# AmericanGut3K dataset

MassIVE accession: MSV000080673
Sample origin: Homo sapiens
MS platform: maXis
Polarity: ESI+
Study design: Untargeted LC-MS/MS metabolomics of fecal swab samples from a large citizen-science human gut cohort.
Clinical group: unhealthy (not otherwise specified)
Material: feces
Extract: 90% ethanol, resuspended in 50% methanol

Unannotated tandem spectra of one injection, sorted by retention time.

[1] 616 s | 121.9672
strong (>30%): 121.969 122.071 122.095
medium (5-30%): 121.066

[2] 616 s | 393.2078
strong (>30%): 90.977 393.211
medium (5-30%): 87.978 88.977 104.008 138.978 139.114 158.965 168.040 224.934 226.952 265.028 326.944 329.008 354.999 377.290 391.322

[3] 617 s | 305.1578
strong (>30%): 305.156
medium (5-30%): 87.976 91.054 104.009 147.013 190.019 212.236 236.973 303.065 303.132 303.313
weak (<5%): 155.965 168.037 170.032 221.026 222.975 262.149 303.268

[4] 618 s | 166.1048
strong (>30%): 124.087
medium (5-30%): 83.062 111.095 125.071 148.087
weak (<5%): 84.060 123.089 125.086 125.108 137.106 149.929 150.065

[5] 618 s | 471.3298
strong (>30%): 471.328
medium (5-30%): 170.035 181.060 204.925 216.102 233.023 237.107 239.025 250.108 259.006 318.047 404.059 408.237 410.165 468.256 468.412 468.543 469.411

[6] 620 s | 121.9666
strong (>30%): 121.966
medium (5-30%): 103.954 105.048

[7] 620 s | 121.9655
strong (>30%): 121.965
medium (5-30%): 95.064

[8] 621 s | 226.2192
strong (>30%): 90.977 158.965
medium (5-30%): 226.219
weak (<5%): 83.085 124.087 174.102 183.041 184.206 185.211

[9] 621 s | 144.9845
strong (>30%): 121.966 144.982
medium (5-30%): 131.962
weak (<5%): 85.039 86.094 88.039 122.966

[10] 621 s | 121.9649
strong (>30%): 121.967
medium (5-30%): 121.949 122.030 122.070 122.097

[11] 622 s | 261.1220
strong (>30%): 90.979 126.029 194.010 259.102
medium (5-30%): 91.980 107.083

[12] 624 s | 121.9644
strong (>30%): 121.967
medium (5-30%): 100.115 107.061

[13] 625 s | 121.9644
strong (>30%): 121.967
medium (5-30%): 83.061

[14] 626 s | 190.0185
strong (>30%): 87.977 104.009
medium (5-30%): 103.980 122.017 125.075 145.031 147.014 147.054 148.085 149.083 149.113 190.020
weak (<5%): 107.086 130.019 132.078 161.091 172.117 174.107

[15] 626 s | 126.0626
strong (>30%): 126.066
medium (5-30%): 85.075 124.087

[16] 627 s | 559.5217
strong (>30%): 559.520
medium (5-30%): 87.045 111.119 125.073 170.035 187.086 190.020 226.948 233.023 358.930 556.344 557.453 557.513
weak (<5%): 189.018 373.225 422.863 513.387 516.548

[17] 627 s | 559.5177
strong (>30%): 559.520
medium (5-30%): 101.075 158.960 226.954
weak (<5%): 87.977 115.964 134.020 190.007 210.985 217.068 230.898 231.069 231.186 258.013 312.288 321.146 362.924 515.318

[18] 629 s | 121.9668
strong (>30%): 121.967
medium (5-30%): 121.103 122.069 122.097

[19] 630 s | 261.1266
strong (>30%): 90.976 124.092 126.028 193.093 205.123 214.022 244.901
medium (5-30%): 189.107

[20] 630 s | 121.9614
strong (>30%): 83.062
